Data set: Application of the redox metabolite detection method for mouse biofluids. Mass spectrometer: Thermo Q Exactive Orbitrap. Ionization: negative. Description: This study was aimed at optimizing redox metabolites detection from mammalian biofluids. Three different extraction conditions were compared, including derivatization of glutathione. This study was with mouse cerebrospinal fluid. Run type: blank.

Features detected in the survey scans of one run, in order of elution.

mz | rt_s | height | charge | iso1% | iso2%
163.040 | 233 | 2.1e4 | - | - | -
127.004 | 233 | 1.6e4 | - | - | -
173.958 | 233 | 1.4e4 | - | - | -
173.118 | 234 | 2.4e4 | - | - | -
141.056 | 234 | 1.9e4 | - | - | -
120.996 | 234 | 1.8e4 | - | - | -
380.863 | 234 | 1.5e4 | - | - | -
227.208 | 234 | 1.3e4 | - | - | -
179.071 | 234 | 1.3e4 | - | - | -
250.948 | 234 | 1.1e4 | - | - | -
213.143 | 236 | 2.4e4 | - | - | -
212.075 | 236 | 2.1e4 | - | - | -
124.040 | 236 | 2.0e4 | - | - | -
167.108 | 236 | 1.6e4 | - | - | -
125.024 | 236 | 1.5e4 | - | - | -
89.043 | 236 | 1.4e4 | - | - | -
195.139 | 236 | 1.3e4 | - | - | -
229.144 | 236 | 1.3e4 | - | - | -
144.975 | 237 | 2.6e4 | - | - | -
233.191 | 237 | 2.3e4 | - | - | -
138.942 | 237 | 1.8e4 | - | - | -
159.103 | 239 | 2.4e4 | - | - | -
86.025 | 239 | 1.7e4 | - | - | -
315.291 | 239 | 1.6e4 | - | - | -
121.066 | 239 | 1.5e4 | - | - | -
275.169 | 239 | 1.5e4 | - | - | -
181.087 | 239 | 1.4e4 | - | - | -
191.020 | 239 | 1.4e4 | - | - | -
240.205 | 239 | 1.2e4 | - | - | -
77.970 | 240 | 2.6e4 | - | - | -
165.997 | 240 | 2.4e4 | - | - | -
277.217 | 240 | 1.7e4 | - | - | -
172.106 | 240 | 1.6e4 | - | - | -
97.030 | 242 | 2.0e4 | - | - | -
206.047 | 242 | 1.9e4 | - | - | -
295.264 | 242 | 1.9e4 | - | - | -
341.115 | 242 | 1.8e4 | - | - | -
321.895 | 242 | 1.7e4 | - | - | -
123.045 | 242 | 1.6e4 | - | - | -
358.881 | 242 | 1.5e4 | - | - | -
